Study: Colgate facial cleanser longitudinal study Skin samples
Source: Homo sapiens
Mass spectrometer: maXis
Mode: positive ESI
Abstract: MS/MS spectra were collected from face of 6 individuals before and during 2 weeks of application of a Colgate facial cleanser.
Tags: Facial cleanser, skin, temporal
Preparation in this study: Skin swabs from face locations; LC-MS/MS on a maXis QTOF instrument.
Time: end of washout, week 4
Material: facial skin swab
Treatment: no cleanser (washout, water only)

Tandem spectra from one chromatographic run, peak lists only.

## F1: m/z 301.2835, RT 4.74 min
95.0824 3
179.1785 3
181.1309 4
240.2359 100
241.2376 18
242.2368 2
243.0572 2
257.2241 3
267.1696 4
299.1669 2
299.3066 3

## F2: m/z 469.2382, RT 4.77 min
83.0899 6
127.0760 5
137.0959 5
154.0893 4
159.1203 7
181.0828 6
203.1144 5
212.2043 4
217.0846 5
227.1665 5
239.1562 4
244.2294 4
249.0364 4
250.1839 4
252.1321 6
265.1462 10
269.1734 6
305.2314 6
317.2441 4
322.1515 6
369.1476 4
389.2307 4
401.2682 5
404.2002 5
407.1550 5
417.1949 7
429.1422 5
433.2549 4
449.3227 6
453.2290 4
454.2480 5
456.2835 5
467.2166 10
467.2575 4
467.3312 5
469.2397 100

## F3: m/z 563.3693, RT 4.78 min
123.0410 11
165.0947 10
191.1030 9
196.1108 10
199.1539 8
207.1041 11
219.1422 10
228.0262 11
231.1377 8
236.0442 12
241.1200 8
243.0337 9
249.1236 10
265.2067 14
269.0883 8
275.1118 7
293.1932 8
301.1093 9
323.1354 11
358.2745 10
371.1566 7
395.2530 7
432.2635 9
433.1992 8
443.3325 7
449.2797 8
450.2755 7
463.2718 8
465.2656 9
530.3824 7
545.3391 7
560.3403 7
561.2662 9
561.3105 11
561.3564 11
563.3771 100

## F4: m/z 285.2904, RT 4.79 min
86.0935 5
125.0051 2
135.1199 3
183.1697 3
196.1017 3
221.1964 3
231.2157 4
240.1051 2
240.1508 2
240.2385 100
241.2343 15
242.2266 2
244.2323 3
245.2227 3
249.1874 2
263.0281 3
265.2657 2
268.2175 3
271.9018 2
276.1345 2
283.2691 2

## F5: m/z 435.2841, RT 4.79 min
97.1059 4
111.0760 4
121.0395 4
125.0945 9
136.1264 4
139.0491 15
139.1145 7
143.0610 4
154.0278 4
156.1396 6
179.1018 4
187.0366 4
190.1032 5
201.1310 4
214.9709 4
214.9986 4
223.1191 4
236.1169 4
237.1481 3
248.1950 3
255.0950 4
261.2183 4
279.2222 5
283.0857 4
295.9637 4
303.1976 4
307.1682 5
319.1881 6
346.1855 4
370.1448 4
371.2155 3
376.2520 4
405.2260 4
417.2765 4
433.2478 14
435.2811 100

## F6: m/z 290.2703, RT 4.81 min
81.0690 5
97.1033 4
107.0674 4
115.0503 2
123.0768 1
149.1324 2
165.0931 3
171.1051 3
217.1152 3
223.1239 2
225.9624 3
226.2575 3
229.1619 2
235.2165 3
236.2361 1
236.2583 4
239.1211 2
240.1123 3
242.2474 14
243.2491 6
251.0598 4
251.1753 4
254.2571 2
255.2607 2
266.1781 2
271.2394 2
272.2570 5
273.2617 3
287.8608 2
288.2519 3
290.2742 100

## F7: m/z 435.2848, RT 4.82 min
93.0740 9
139.0524 32
149.0966 6
166.1318 7
167.0659 4
191.0662 10
200.0852 7
201.1245 4
209.1475 10
210.9995 6
215.1430 9
217.0435 9
246.1827 7
249.1457 8
255.1290 10
275.1784 7
278.0269 7
291.2498 10
294.2213 11
295.1123 6
297.1838 7
315.1030 5
315.1809 6
319.1920 6
337.1972 14
347.1818 8
361.2544 5
397.0786 4
403.2118 12
415.2901 6
416.2474 7
417.2101 6
417.2823 6
419.2653 12
433.2680 51
435.2823 100

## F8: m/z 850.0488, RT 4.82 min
163.0850 6
171.0847 7
175.0766 9
186.9652 7
215.1166 8
245.0727 6
251.1241 13
255.1485 6
257.9328 6
263.1461 5
288.0079 7
289.2023 5
289.9462 5
305.2075 5
364.1993 6
420.2938 6
421.2281 8
432.9403 6
435.1553 5
469.9593 9
503.2845 6
524.0092 7
539.2711 6
543.3020 6
567.1612 6
635.9377 6
656.0209 6
675.9933 7
676.0595 5
694.0051 6
696.0455 5
744.4401 6
750.0119 6
808.0161 100
808.9933 12
809.0519 9

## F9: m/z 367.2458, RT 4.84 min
135.1213 4
151.1094 5
153.0560 4
165.1255 5
179.0787 6
179.1076 3
184.0640 5
189.1342 5
192.1005 6
195.1035 5
208.1372 5
209.1169 5
224.2426 2
227.1414 4
240.1621 4
249.0838 5
249.1478 8
253.0851 3
253.1298 3
267.0918 6
267.1128 4
307.0836 4
310.1666 3
312.1473 7
329.1858 6
334.2423 6
337.1063 3
341.0850 6
347.2468 3
349.2804 7
350.2334 4
351.1977 4
362.0917 4
365.1438 30
365.2192 12
367.2508 100

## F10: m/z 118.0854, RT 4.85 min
117.1142 10
118.0377 10
118.0855 100
118.1202 10

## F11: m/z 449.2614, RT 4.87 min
121.0376 18
131.0851 10
139.0465 12
159.1170 10
165.1204 13
182.0896 12
183.0982 10
184.0694 10
198.1015 8
215.1388 16
233.0783 12
234.1768 10
237.1657 10
249.1451 11
251.1196 8
255.2266 12
262.1865 11
267.0862 11
283.1659 15
291.1534 9
319.2303 11
323.2119 10
325.2118 10
331.1890 9
333.1644 16
373.0107 11
381.2824 10
389.2309 9
391.1548 8
407.2445 9
431.2514 11
432.2636 14
433.2519 10
447.2390 17
447.2774 9
449.2568 100

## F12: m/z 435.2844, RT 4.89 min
97.1042 4
101.0592 2
105.0720 2
139.0500 14
140.0540 7
161.1321 2
187.1126 1
188.0670 2
207.1379 2
217.0784 2
217.1510 2
217.1889 1
250.1490 1
279.2310 2
283.1699 2
293.1182 2
303.2020 2
335.2314 1
336.1767 1
363.1942 2
373.0567 2
387.1620 2
388.2232 2
391.2866 1
399.2540 2
400.2896 2
415.2528 2
416.2755 1
417.2233 2
417.2633 6
417.3511 2
418.3179 1
419.2762 2
433.2549 7
433.3392 2
435.2845 100

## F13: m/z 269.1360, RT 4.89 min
101.0912 13
115.0763 19
172.1307 14
181.1177 14
184.0023 14
206.8907 8
210.1834 16
215.1756 6
229.2120 12
233.2353 12
267.0364 11
267.1586 13
269.1351 100

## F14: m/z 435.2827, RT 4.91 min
97.0223 11
97.0609 10
98.9837 11
107.0827 12
109.0682 12
142.9349 14
163.0720 26
167.1021 15
171.1408 18
187.1139 15
207.1437 16
212.0910 14
226.0740 15
233.1476 17
235.1424 12
246.1704 10
259.1255 8
263.1673 12
273.9853 14
281.1006 20
295.2289 10
297.1068 15
309.1630 13
329.1713 8
331.0938 11
335.0289 20
347.1724 12
377.2234 13
390.1259 16
395.1162 17
416.1622 16
417.2551 10
420.3174 14
433.2030 11
433.2659 74
435.2793 100

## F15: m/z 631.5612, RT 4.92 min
99.0463 5
112.0738 7
166.0842 5
194.0873 8
195.0906 5
197.1876 5
220.0712 9
233.0583 5
240.1839 6
241.1469 6
250.2508 21
251.2563 13
253.1428 5
262.2557 6
263.2538 6
280.2651 27
281.2665 8
290.9648 6
298.2731 21
299.2726 9
306.1910 7
315.1973 9
316.1806 5
316.2839 100
317.2862 25
319.1902 7
333.1743 6
337.1013 6
337.1913 5
338.1757 7
359.1611 6
474.2142 5
477.2775 5
480.2330 5
629.3330 7
629.3978 9

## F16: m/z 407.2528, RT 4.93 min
97.0648 9
113.0549 11
122.0279 10
143.1030 13
158.9761 20
161.0549 8
171.1431 10
172.1479 13
207.2106 7
208.1217 9
211.1487 10
226.1262 8
230.0650 9
248.9900 12
256.2129 6
293.1978 10
303.1659 9
307.1790 7
325.2009 8
331.2039 14
339.2290 9
345.1993 7
349.1238 7
363.2541 6
379.2275 11
381.1539 5
388.2486 10
389.2404 34
390.2447 20
390.2827 7
392.2383 9
397.2292 7
405.1534 5
405.1917 6
405.2528 6
407.2541 100

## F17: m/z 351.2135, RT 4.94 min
95.0847 18
137.0918 14
157.0801 11
160.1303 15
181.1136 12
196.1149 10
223.1364 14
235.1651 11
241.1185 11
253.1037 9
257.1050 12
269.1746 5
279.2249 12
281.0853 9
287.0792 14
287.1580 15
311.1932 15
327.1268 9
327.1566 12
328.1616 9
333.2266 16
334.2822 9
335.2126 10
335.2964 10
341.2448 4
345.1418 10
348.9800 7
349.1894 34
349.2346 8
351.2097 100

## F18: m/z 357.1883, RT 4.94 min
109.0967 2
143.1027 4
159.0744 8
179.0992 3
193.1309 5
198.8605 3
200.2339 5
203.1400 2
209.0445 3
226.2115 2
239.1927 4
254.2455 100
255.2480 21
261.0517 4
283.1568 2
297.2487 6
299.2154 3
312.1845 3
321.2325 3
341.1991 2
341.2426 20
342.2449 3
355.2382 6
357.1844 37

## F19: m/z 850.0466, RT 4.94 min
123.0433 8
132.0887 7
193.1313 6
208.0207 7
225.1108 7
230.9248 7
245.1178 10
245.9382 6
279.1719 6
282.2788 7
309.1448 6
335.1202 7
337.9468 8
339.2749 6
357.2956 6
365.1289 9
391.2033 7
431.9515 9
451.9941 6
523.1816 6
543.9753 8
589.2502 8
599.3611 6
605.9549 9
655.9415 6
656.2440 6
661.8139 8
665.3336 8
675.9893 12
695.9836 6
735.3909 7
775.4939 6
808.0001 100
809.0154 23
810.0001 8
850.0521 30

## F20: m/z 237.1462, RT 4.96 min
91.0528 18
163.0713 10
202.0615 14
237.1498 100

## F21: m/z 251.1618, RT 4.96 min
99.0466 14
100.0764 20
141.1266 11
151.1052 13
174.9910 21
205.1614 12
226.1715 5
251.1608 100

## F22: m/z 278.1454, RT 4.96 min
149.0945 23
176.1149 22
183.1081 30
187.1897 9
191.1425 28
192.8560 18
208.1465 31
213.9264 32
223.1654 17
233.1302 23
234.1300 16
237.1588 30
238.1115 18
252.2079 10
259.1754 32
259.2062 25
260.2029 27
261.1554 21
261.2130 40
269.1020 22
278.1467 100

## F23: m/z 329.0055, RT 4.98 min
85.0980 29
98.9805 100
101.0661 25
125.0190 31
129.0639 12
130.0470 34
130.0663 16
131.0562 19
174.9922 56
175.9931 17
176.9865 45
177.9980 27
183.1786 15
193.0002 39
232.1496 19
237.2164 19
239.1149 14
250.9996 55
251.1920 5
253.0055 30
255.0226 21
299.2635 17
312.2092 12
313.2147 35
327.0088 33
327.2219 39

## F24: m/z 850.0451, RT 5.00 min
175.9912 6
183.9533 4
209.1640 6
227.9459 5
245.9343 7
247.9203 5
255.1458 5
256.9517 5
266.9390 5
277.9686 5
299.9197 5
317.9381 5
319.9381 4
324.9391 5
335.1955 4
339.9444 10
347.1852 6
357.9549 5
359.9366 7
441.9954 5
451.9533 9
453.9404 4
459.8563 6
471.9566 5
523.9686 5
543.9654 5
563.9667 8
583.9887 7
655.9822 11
675.9832 17
676.9880 6
696.3876 7
807.9428 20
808.0026 100
809.0052 26
850.0462 40

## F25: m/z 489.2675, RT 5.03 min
143.0825 3
149.0928 4
165.0860 4
183.0961 3
191.1132 4
203.1424 3
219.0942 5
221.1182 4
229.1775 4
233.0790 5
250.1831 4
255.1248 3
259.1454 4
286.1392 3
287.1334 3
297.1044 4
305.1633 9
312.2521 5
316.2099 3
328.8896 3
333.2116 4
343.2369 3
363.1555 14
388.2541 3
415.2120 4
420.3086 3
427.2086 6
431.2621 12
445.2988 4
449.1318 3
471.2668 3
473.2771 4
487.0829 4
487.2556 4
487.3009 8
489.2637 100

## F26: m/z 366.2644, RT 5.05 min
95.0834 12
109.0613 15
109.1038 16
110.0670 68
121.0940 16
132.0602 12
156.0772 36
158.0797 13
161.1272 14
170.0751 18
173.1198 12
189.1055 16
197.1146 20
210.1197 32
211.9193 16
212.1311 19
224.1205 14
224.1563 16
239.1436 24
240.1816 15
247.0945 22
250.1691 13
264.1955 12
271.2071 15
304.2919 11
319.1296 13
319.2120 15
320.2897 14
326.0060 12
344.2032 11
348.2166 30
348.2732 100
349.2616 17
349.9696 12
353.2141 23
364.2369 10

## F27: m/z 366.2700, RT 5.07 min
95.0601 6
108.0879 5
110.0713 10
112.1176 3
123.0018 4
137.1306 4
138.0575 5
156.0738 40
170.0858 4
171.1347 13
184.0899 4
190.9584 4
192.1102 4
196.0943 4
198.1048 5
199.0364 5
207.0623 4
210.1114 6
213.1319 6
224.0479 4
224.1266 6
227.0849 3
232.1941 3
303.2168 4
305.2065 3
307.1442 5
320.2176 3
321.1239 4
341.1961 3
341.2358 5
348.2477 30
349.2033 3
349.2509 17
360.2633 5
364.2084 4
366.2660 100

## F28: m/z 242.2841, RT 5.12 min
95.0849 49
119.0475 25
141.1268 28
169.0812 27
177.1694 46
181.1272 20
195.1384 38
199.0703 13
205.1536 31
205.1759 35
209.1082 12
213.0788 28
213.1555 100
217.0592 22
223.1847 28
224.1456 33
233.9744 48

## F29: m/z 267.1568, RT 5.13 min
105.0712 3
109.1017 13
167.1082 8
169.0890 5
173.1029 11
193.1549 6
211.0901 10
226.0757 3
227.0591 10
249.1513 7
251.2338 8
267.1556 100

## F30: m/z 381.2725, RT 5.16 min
99.0805 33
127.0722 25
155.1412 33
184.0829 29
203.1352 27
205.1596 40
209.1208 25
211.9443 34
214.1411 39
215.0734 54
215.1815 23
219.1703 24
219.1983 38
225.1312 29
229.1561 32
233.0430 28
239.1278 45
251.2063 25
252.2045 26
273.1902 25
289.2186 36
315.1987 28
319.2132 26
323.2358 34
339.2433 24
341.2632 32
344.2002 26
344.2395 23
347.2701 25
351.1737 24
357.2022 37
360.2536 27
361.2643 38
363.2531 27
379.2148 59
379.2571 100
